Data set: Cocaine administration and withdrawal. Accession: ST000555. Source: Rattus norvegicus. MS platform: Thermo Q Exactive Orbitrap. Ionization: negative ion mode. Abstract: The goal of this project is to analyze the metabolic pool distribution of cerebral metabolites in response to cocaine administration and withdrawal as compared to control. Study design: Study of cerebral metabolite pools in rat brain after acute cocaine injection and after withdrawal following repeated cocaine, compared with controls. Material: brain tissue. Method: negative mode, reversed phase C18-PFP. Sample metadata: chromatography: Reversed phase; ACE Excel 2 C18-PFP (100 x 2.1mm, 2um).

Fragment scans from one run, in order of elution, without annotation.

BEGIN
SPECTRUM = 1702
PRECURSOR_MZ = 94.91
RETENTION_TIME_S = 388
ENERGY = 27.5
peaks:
94.86 = 100%
END

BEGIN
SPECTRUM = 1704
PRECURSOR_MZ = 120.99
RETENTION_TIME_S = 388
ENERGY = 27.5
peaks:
76.99 = 4%
98.12 = 1%
120.98 = 100%
END

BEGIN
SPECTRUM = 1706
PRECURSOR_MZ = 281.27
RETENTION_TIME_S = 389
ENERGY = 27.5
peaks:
235.54 = 24%
236.90 = 70%
238.16 = 14%
254.78 = 13%
258.79 = 36%
259.90 = 11%
262.26 = 79%
263.05 = 100%
263.82 = 18%
267.80 = 33%
272.09 = 97%
278.40 = 8%
279.73 = 16%
281.05 = 56%
END

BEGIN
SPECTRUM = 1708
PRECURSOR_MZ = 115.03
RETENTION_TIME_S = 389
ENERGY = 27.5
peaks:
59.08 = 1%
70.89 = 2%
96.94 = 2%
114.95 = 100%
END

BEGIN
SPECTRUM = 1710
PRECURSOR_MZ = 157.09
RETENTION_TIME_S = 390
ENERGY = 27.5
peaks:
100.96 = 1%
112.04 = 1%
112.96 = 5%
124.96 = 1%
139.07 = 5%
157.02 = 100%
END

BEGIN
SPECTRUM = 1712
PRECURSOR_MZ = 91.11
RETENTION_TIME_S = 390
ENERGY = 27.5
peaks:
58.97 = 4%
70.93 = 4%
74.95 = 1%
88.99 = 3%
91.02 = 100%
END

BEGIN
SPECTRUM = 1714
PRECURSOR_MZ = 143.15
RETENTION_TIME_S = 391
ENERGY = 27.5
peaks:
98.97 = 4%
99.90 = 1%
101.90 = 2%
114.97 = 1%
124.98 = 7%
142.96 = 100%
END

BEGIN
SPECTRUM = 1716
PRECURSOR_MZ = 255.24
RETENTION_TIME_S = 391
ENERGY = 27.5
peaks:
156.75 = 2%
182.83 = 2%
197.11 = 4%
218.88 = 5%
226.54 = 3%
231.83 = 3%
235.92 = 15%
236.85 = 100%
237.93 = 6%
242.02 = 3%
245.13 = 4%
245.92 = 15%
247.01 = 2%
255.13 = 32%
END

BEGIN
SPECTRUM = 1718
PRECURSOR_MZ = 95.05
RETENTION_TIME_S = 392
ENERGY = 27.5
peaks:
94.15 = 10%
94.98 = 100%
END

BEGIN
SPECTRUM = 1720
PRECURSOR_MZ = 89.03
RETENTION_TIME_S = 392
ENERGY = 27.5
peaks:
75.00 = 1%
88.95 = 100%
END

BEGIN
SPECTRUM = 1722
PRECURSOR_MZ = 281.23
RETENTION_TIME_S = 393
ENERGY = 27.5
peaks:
164.33 = 9%
180.61 = 21%
213.28 = 10%
224.07 = 22%
237.13 = 37%
252.76 = 10%
259.07 = 22%
262.62 = 100%
263.24 = 44%
268.07 = 18%
271.80 = 50%
272.61 = 17%
277.72 = 11%
281.12 = 32%
END

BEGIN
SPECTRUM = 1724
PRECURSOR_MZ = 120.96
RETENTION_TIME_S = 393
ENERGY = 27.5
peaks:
77.02 = 4%
92.90 = 1%
120.97 = 100%
END
